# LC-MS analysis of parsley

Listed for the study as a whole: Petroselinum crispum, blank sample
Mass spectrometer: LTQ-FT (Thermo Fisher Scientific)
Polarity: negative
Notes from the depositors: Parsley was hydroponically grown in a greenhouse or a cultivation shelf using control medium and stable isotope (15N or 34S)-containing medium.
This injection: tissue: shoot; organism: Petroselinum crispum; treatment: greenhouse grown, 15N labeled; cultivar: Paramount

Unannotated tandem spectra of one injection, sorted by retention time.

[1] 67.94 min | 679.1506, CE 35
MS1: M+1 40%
strong (>30%): 635.189
medium (5-30%): 656.826 660.392
weak (<5%): 607.112 647.397

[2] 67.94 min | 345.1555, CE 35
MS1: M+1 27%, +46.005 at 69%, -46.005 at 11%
strong (>30%): 161.009 183.050 301.229 327.308
medium (5-30%): 101.081 127.126 142.947 255.078 281.068 283.239 285.210 299.197 303.227 309.311 311.103 323.820
weak (<5%): 125.149 316.941

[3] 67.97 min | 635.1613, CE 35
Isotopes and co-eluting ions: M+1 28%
strong (>30%): 299.121
medium (5-30%): 275.032 284.073 341.076 503.407 575.118 593.249
weak (<5%): 473.107 591.213 616.849 617.649

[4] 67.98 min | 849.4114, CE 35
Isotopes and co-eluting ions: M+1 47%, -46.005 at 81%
strong (>30%): 504.803 563.001 605.343 676.107 788.854 805.294 831.407
medium (5-30%): 637.168 675.432 761.460 763.370 785.528 793.574 800.797 804.681 826.991

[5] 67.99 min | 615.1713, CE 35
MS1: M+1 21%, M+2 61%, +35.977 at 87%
strong (>30%): 469.244 471.205 571.152
medium (5-30%): 287.267 307.172 425.114 427.319 451.125 509.037 513.122 552.390 553.183 554.927 569.180 597.333
weak (<5%): 273.166 301.235 445.134

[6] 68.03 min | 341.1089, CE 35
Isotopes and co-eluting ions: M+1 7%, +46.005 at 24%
strong (>30%): 178.988 323.321
medium (5-30%): 100.988 112.948 118.931 130.915 143.024 160.991 295.086 297.127 325.279
weak (<5%): 148.959 183.108 198.988 311.307 312.761 326.304

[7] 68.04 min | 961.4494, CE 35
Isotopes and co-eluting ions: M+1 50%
strong (>30%): 873.357
medium (5-30%): 327.233 361.385 489.089 503.246 597.284 623.070 721.569 829.286 855.357 917.346 943.412
weak (<5%): 309.199 343.186 371.314 728.573 798.975 942.763

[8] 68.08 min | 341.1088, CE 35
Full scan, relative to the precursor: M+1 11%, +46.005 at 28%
strong (>30%): 179.104 323.257
medium (5-30%): 101.000 112.981 118.897 130.976 142.897 160.955 185.205 243.045 255.061 279.222 295.283 297.097
weak (<5%): 164.108 281.102 313.042 324.071

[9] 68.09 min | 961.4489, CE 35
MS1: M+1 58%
strong (>30%): 361.260 597.245 829.437 873.453
medium (5-30%): 309.355 327.250 371.129 563.180 579.357 589.448 721.495 729.318 749.214 855.608 871.326 899.414 917.408 943.694

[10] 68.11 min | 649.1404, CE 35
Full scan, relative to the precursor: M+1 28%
strong (>30%): 606.319
medium (5-30%): 604.307
weak (<5%): 383.822 417.499 603.585 632.350 635.867

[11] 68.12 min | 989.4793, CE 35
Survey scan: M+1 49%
strong (>30%): 309.159 881.031
medium (5-30%): 431.407 785.549 888.387 927.529 942.827 944.958 945.753 961.553 971.344
weak (<5%): 596.219 623.210 827.238 901.487

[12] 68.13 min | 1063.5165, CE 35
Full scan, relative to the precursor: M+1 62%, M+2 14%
strong (>30%): 1001.319 1019.310 1027.473 1045.407
medium (5-30%): 308.093 309.226 377.355 605.698 751.267 787.580 871.456 933.499 969.213 976.828 983.183 1009.588
weak (<5%): 667.441 725.249

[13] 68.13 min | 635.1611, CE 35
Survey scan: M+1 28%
strong (>30%): 299.108 593.213
medium (5-30%): 284.022 503.158 575.186 590.750
weak (<5%): 340.942 589.181

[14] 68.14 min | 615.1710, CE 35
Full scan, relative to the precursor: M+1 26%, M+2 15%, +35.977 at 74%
strong (>30%): 427.244 469.169 471.233 513.135
medium (5-30%): 201.225 307.124 325.149 349.130 451.178 509.234 511.322 548.691 553.109 569.325 571.244 579.326 583.403 597.296

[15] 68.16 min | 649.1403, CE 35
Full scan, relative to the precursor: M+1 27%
strong (>30%): 606.338
medium (5-30%): 605.526 622.428
weak (<5%): 300.095 417.095 426.928 503.953

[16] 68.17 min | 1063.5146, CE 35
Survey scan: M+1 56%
strong (>30%): 309.083 1001.359 1027.360 1045.262
medium (5-30%): 307.971 649.462 743.021 871.480 895.449 907.471 915.473 933.539 939.487 983.452 1003.093 1003.736 1016.993 1019.604

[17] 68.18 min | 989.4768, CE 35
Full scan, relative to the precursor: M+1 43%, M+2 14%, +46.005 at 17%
strong (>30%): 309.135 880.528 881.186 881.961
medium (5-30%): 445.482 927.210 929.725 937.463 943.490 947.460 955.795 971.284
weak (<5%): 411.347 545.413 622.225 865.418 885.781 911.543

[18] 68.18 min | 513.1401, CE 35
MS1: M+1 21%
strong (>30%): 162.978 349.227 469.195
medium (5-30%): 186.989 267.045 324.867 367.116 385.382 453.354 455.406 467.192 495.076
weak (<5%): 171.085 173.934 204.788 249.210 409.490 425.372

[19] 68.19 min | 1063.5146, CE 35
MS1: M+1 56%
strong (>30%): 309.134 310.148 984.023 1002.224 1028.236 1046.330
medium (5-30%): 308.155 377.244 668.196 746.540 788.602 916.670 934.580 954.496 976.513 988.204 1009.832 1018.119

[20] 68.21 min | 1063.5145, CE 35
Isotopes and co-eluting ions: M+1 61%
strong (>30%): 309.072 934.011 1002.313 1046.019
medium (5-30%): 310.169 408.252 461.213 563.383 692.662 752.093 788.518 892.270 897.990 1020.694 1028.333 1028.948 1046.777 1049.299

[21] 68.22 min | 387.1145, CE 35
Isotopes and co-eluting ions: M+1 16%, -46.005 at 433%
strong (>30%): 327.142 341.076
medium (5-30%): 225.173 297.038 343.287 345.179 351.218 367.062 368.263 369.368 371.320
weak (<5%): 271.830 281.018 328.050

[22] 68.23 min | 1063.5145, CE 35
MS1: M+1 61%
strong (>30%): 935.213 977.582 1003.529 1029.762
medium (5-30%): 310.210 311.084 404.229 668.812 673.220 697.472 719.767 744.866 753.270 824.443 1009.414 1011.374 1020.521 1046.725

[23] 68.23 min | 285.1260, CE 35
strong (>30%): 241.231 267.216
medium (5-30%): 213.207 223.115 224.977 239.023 255.053 257.197 269.055 269.975
weak (<5%): 110.873 147.035 164.943 169.188 207.102 227.157 242.129 266.325

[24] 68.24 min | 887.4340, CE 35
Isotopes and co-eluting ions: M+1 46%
strong (>30%): 737.382 799.393 825.392 857.346 869.404
medium (5-30%): 267.094 393.288 429.255 503.338 521.318 587.414 605.183 669.270 695.389 769.363 820.002 843.249 853.580

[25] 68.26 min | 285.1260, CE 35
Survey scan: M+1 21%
strong (>30%): 241.225 267.106
medium (5-30%): 223.165 269.084
weak (<5%): 152.859 225.059 264.960

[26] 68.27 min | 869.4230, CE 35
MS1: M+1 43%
strong (>30%): 781.383
medium (5-30%): 269.204 505.160 619.281 637.224 707.394 737.341 763.457 807.379 851.363
weak (<5%): 530.858 782.614 825.410

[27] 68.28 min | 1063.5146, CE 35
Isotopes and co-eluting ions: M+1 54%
strong (>30%): 310.192 378.092 595.065 604.969 906.181 1021.535 1029.225
medium (5-30%): 308.901 537.708 714.865 842.869 896.732 980.574 985.595 987.370 1003.312 1011.515 1047.508

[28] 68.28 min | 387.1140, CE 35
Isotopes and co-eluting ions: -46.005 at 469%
strong (>30%): 327.188 341.205
medium (5-30%): 174.982 183.094 225.122 345.199 368.758 369.411 371.326
weak (<5%): 169.015 184.984 257.001 295.873 342.202 343.073 357.241

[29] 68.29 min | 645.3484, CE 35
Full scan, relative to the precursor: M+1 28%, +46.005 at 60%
strong (>30%): 580.941
medium (5-30%): 554.938 569.203 570.884 585.425 599.218 600.996 603.037 609.151 612.871 625.047 627.527
weak (<5%): 280.731 315.025 543.383 615.488 623.239

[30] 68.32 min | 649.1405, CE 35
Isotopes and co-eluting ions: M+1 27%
strong (>30%): 605.120

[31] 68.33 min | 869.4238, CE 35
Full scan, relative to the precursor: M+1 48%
strong (>30%): 505.302 781.309
medium (5-30%): 269.271 619.314 707.439 737.388 782.392 807.351 825.447 851.360
weak (<5%): 487.292 531.066 549.445

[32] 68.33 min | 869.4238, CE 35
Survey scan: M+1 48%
strong (>30%): 782.344
medium (5-30%): 505.525 506.320 548.308 638.396 728.186 738.521 739.349 781.427 808.422 826.080
weak (<5%): 764.574 783.427 852.436

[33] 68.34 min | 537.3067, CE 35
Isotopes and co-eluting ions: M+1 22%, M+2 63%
strong (>30%): 231.149 519.379
medium (5-30%): 493.568
weak (<5%): 399.070 491.034 491.672 501.297 505.301

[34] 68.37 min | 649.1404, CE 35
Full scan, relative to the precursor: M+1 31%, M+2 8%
strong (>30%): 605.175

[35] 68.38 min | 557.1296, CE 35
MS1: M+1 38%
strong (>30%): 513.119
weak (<5%): 471.098 539.002

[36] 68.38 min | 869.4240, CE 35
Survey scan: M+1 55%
strong (>30%): 782.414
medium (5-30%): 505.332 506.302 738.215 781.243 808.503 826.270 852.528
weak (<5%): 488.126 637.107 764.294 783.285 824.226

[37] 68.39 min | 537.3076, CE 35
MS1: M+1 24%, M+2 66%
strong (>30%): 231.087
medium (5-30%): 359.252 491.143 519.391
weak (<5%): 341.233 345.084 473.488 493.188 495.430 501.112

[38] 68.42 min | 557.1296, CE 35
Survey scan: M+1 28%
strong (>30%): 513.087
weak (<5%): 471.207 539.320

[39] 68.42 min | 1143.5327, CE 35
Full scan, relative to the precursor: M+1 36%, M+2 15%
strong (>30%): 867.410 1013.468 1125.445
medium (5-30%): 1099.460 1107.337
weak (<5%): 823.402 849.282 955.382 969.730 985.281

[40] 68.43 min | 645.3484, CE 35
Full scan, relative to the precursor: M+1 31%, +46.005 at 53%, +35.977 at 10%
strong (>30%): 581.048
medium (5-30%): 281.923 569.211 583.436 585.221 600.840 601.518 606.442
weak (<5%): 411.290 473.229 507.148 545.036 549.034 551.214 567.076 617.045 617.685 627.301

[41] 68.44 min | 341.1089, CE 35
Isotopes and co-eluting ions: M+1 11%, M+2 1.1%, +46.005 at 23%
strong (>30%): 178.939 179.964 323.338 324.257
medium (5-30%): 112.934 118.897 131.064 143.089 144.088 161.124 185.091 192.990 227.257 279.327 285.173 295.797 325.237 326.223

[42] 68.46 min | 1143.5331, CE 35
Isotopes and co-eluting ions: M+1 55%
strong (>30%): 867.341 1013.312 1125.374
medium (5-30%): 849.446 868.448 995.304 1049.431 1107.433
weak (<5%): 823.341 1099.521

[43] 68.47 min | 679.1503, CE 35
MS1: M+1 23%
strong (>30%): 635.108
medium (5-30%): 661.089
weak (<5%): 389.074

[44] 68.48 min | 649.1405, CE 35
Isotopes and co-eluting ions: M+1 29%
strong (>30%): 607.325
medium (5-30%): 285.161 315.234 419.168 432.416 471.187 485.876 489.277 544.476 563.297 570.424 604.753 605.806 619.630 633.103
weak (<5%): 314.332 326.099 571.299

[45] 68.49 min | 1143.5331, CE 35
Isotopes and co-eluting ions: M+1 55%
strong (>30%): 867.282 868.446 1014.403 1126.341
medium (5-30%): 869.488 1100.511 1108.510
weak (<5%): 1006.403 1082.614

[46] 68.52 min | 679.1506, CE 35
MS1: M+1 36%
strong (>30%): 635.263
medium (5-30%): 660.703 661.423
weak (<5%): 647.327 664.156

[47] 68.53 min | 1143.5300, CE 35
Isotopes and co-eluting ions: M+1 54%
strong (>30%): 867.395 868.463 1014.504 1126.369
medium (5-30%): 327.069 850.296 1013.462 1082.473 1090.546 1100.679 1108.148
weak (<5%): 571.970 749.275 938.487 956.688 1024.424

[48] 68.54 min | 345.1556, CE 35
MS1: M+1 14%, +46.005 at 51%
strong (>30%): 161.021 183.180 281.061 301.215 327.201
medium (5-30%): 100.969 112.994 143.057 159.162 225.213 228.894 287.168 299.179 309.381 317.177
weak (<5%): 147.083 255.026 311.303

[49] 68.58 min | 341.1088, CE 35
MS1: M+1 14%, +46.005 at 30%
strong (>30%): 179.010
medium (5-30%): 100.964 113.020 118.909 130.956 143.048 160.964 297.115 323.300 325.087
weak (<5%): 148.840 279.168 322.270

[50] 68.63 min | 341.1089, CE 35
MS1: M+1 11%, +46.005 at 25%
strong (>30%): 179.023
medium (5-30%): 100.919 112.987 119.018 131.027 142.951 149.050 160.980 297.148 323.334
weak (<5%): 295.161 325.158

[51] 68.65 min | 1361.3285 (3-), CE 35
strong (>30%): 647.307 1051.810 1318.165
medium (5-30%): 605.235

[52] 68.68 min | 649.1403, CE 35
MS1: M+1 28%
strong (>30%): 606.243
medium (5-30%): 604.189 605.060 628.134
weak (<5%): 529.289 587.660 595.512 621.582 631.196

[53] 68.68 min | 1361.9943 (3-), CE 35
strong (>30%): 1237.618 1239.580 1272.037 1337.245 1343.445 1576.307

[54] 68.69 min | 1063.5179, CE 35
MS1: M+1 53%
strong (>30%): 309.090 1001.511 1019.330 1044.978
medium (5-30%): 725.317 787.199 803.274 827.050 829.426 837.377 871.676 915.383 933.100 958.884 975.016 999.406 1027.545 1045.618

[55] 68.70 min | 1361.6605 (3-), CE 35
strong (>30%): 1191.349 1231.541 1239.586 1287.497
medium (5-30%): 1336.409

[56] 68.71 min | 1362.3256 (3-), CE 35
strong (>30%): 509.218 797.348 1317.462 1342.187 1363.956

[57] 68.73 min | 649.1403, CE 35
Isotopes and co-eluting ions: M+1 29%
strong (>30%): 606.293
medium (5-30%): 603.367 604.255 605.603 631.437
weak (<5%): 576.333 587.680 589.504

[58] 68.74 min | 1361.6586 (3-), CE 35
strong (>30%): 1117.094 1239.396 1250.321 1336.440 1339.499
medium (5-30%): 725.419 1321.759

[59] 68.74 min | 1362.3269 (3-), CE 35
strong (>30%): 1231.633 1303.416

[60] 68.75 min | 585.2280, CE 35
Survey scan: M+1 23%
strong (>30%): 541.171
medium (5-30%): 241.189 287.241

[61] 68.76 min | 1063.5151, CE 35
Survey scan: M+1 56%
strong (>30%): 308.191 309.115 377.134 661.708 1001.324 1016.515 1019.022 1026.820 1027.604 1045.275
medium (5-30%): 683.674 726.247 751.812 787.454 901.072 933.093 983.437 1014.674

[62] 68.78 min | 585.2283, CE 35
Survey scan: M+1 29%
strong (>30%): 541.246
medium (5-30%): 240.915 287.237

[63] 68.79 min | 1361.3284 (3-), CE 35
strong (>30%): 1176.036 1326.223 1328.618
medium (5-30%): 1183.774 1363.052

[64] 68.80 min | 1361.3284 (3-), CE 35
strong (>30%): 992.258 1050.321

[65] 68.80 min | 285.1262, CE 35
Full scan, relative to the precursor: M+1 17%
strong (>30%): 241.223 267.100
medium (5-30%): 213.136 223.153 239.100 249.231 268.791
weak (<5%): 129.072 138.876 243.280 257.196

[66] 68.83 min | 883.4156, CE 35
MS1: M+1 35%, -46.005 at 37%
strong (>30%): 865.388
medium (5-30%): 485.225 506.989 624.974 681.237 719.115 749.095 753.520 771.340 801.007 831.519 839.182 849.806 851.366 852.350 863.169

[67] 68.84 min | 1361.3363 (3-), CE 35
strong (>30%): 1205.693 1382.985
medium (5-30%): 606.227

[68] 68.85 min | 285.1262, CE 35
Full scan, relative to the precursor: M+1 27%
strong (>30%): 241.264 267.074
medium (5-30%): 257.195 269.225
weak (<5%): 243.172 265.196 270.182

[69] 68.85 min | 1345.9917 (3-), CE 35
strong (>30%): 1321.709
medium (5-30%): 1307.066 1311.723 1315.542 1317.232 1325.893 1331.801
weak (<5%): 1276.885 1301.275 1316.363 1326.695

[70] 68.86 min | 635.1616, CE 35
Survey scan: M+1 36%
strong (>30%): 299.160 593.253
medium (5-30%): 284.069 503.247 575.179
weak (<5%): 285.017 443.177 470.192 561.857 594.275 612.884 616.796

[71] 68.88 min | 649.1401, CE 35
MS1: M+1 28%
strong (>30%): 605.133

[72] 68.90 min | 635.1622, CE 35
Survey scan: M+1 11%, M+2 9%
strong (>30%): 299.186
medium (5-30%): 284.054 575.259 593.178
weak (<5%): 340.996 472.964 503.471 583.732 591.147

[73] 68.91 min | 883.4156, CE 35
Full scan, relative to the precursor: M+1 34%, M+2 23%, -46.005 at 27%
strong (>30%): 327.377 541.052 545.303 560.358 630.766 645.271 673.591 675.313 724.901 729.179 735.275 747.253 809.758 826.370 834.321 839.095 849.743 866.613

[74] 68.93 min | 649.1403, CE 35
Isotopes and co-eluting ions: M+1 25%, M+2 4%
strong (>30%): 605.140
